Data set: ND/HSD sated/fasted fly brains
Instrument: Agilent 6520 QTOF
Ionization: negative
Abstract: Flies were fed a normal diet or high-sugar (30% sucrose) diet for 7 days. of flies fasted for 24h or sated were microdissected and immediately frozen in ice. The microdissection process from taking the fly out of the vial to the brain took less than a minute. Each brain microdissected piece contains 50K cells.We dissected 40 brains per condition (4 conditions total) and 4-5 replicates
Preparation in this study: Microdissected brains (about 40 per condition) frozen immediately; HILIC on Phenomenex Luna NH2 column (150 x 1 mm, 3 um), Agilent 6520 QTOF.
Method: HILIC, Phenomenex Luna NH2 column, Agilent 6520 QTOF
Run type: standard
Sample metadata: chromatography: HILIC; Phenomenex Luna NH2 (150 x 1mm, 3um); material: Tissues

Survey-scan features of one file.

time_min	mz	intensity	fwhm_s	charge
18.34	208.070	7.9e2	11	-
18.34	325.019	7.6e2	31	-
18.34	367.889	6.5e2	38	-
18.34	285.102	6.5e2	14	-
18.34	350.862	6.5e2	12	-
18.34	432.833	6.5e2	44	-
18.34	138.937	6.2e2	5	-
18.34	249.029	5.7e2	18	-
18.34	116.928	5.7e2	11	-
18.34	275.878	5.6e2	14	-
18.34	339.035	5.5e2	15	-
18.34	196.992	5.2e2	11	-
18.34	250.980	5.2e2	8	-
18.35	270.888	8.1e2	35	-
18.35	152.931	8.0e2	9	-
18.37	272.882	6.7e2	9	-
18.37	235.921	5.7e2	13	-
18.39	444.863	1.1e3	37	-
18.39	257.924	9.2e2	24	-
18.39	535.810	5.7e2	11	-
18.40	346.877	8.4e2	9	-
18.40	491.801	6.2e2	71	-
18.40	270.929	5.2e2	11	-
18.42	354.857	1.1e3	13	-
18.42	353.855	8.8e2	8	-
18.42	983.993	7.8e2	18	-
18.42	173.079	7.4e2	16	-
18.42	536.809	5.2e2	23	-
18.42	173.114	4.8e2	11	-
18.45	398.865	8.3e2	21	-
18.45	431.834	6.4e2	62	-
18.47	176.045	9.2e2	43	-
18.49	476.837	8.2e2	10	-
18.49	174.058	4.8e2	24	-
18.50	1042.040	4.7e2	9	-
18.52	807.989	9.9e2	5	-
18.52	367.883	5.9e2	19	-
18.52	706.990	5.9e2	17	-
18.52	312.982	5.5e2	13	-
18.52	1062.013	5.3e2	8	-
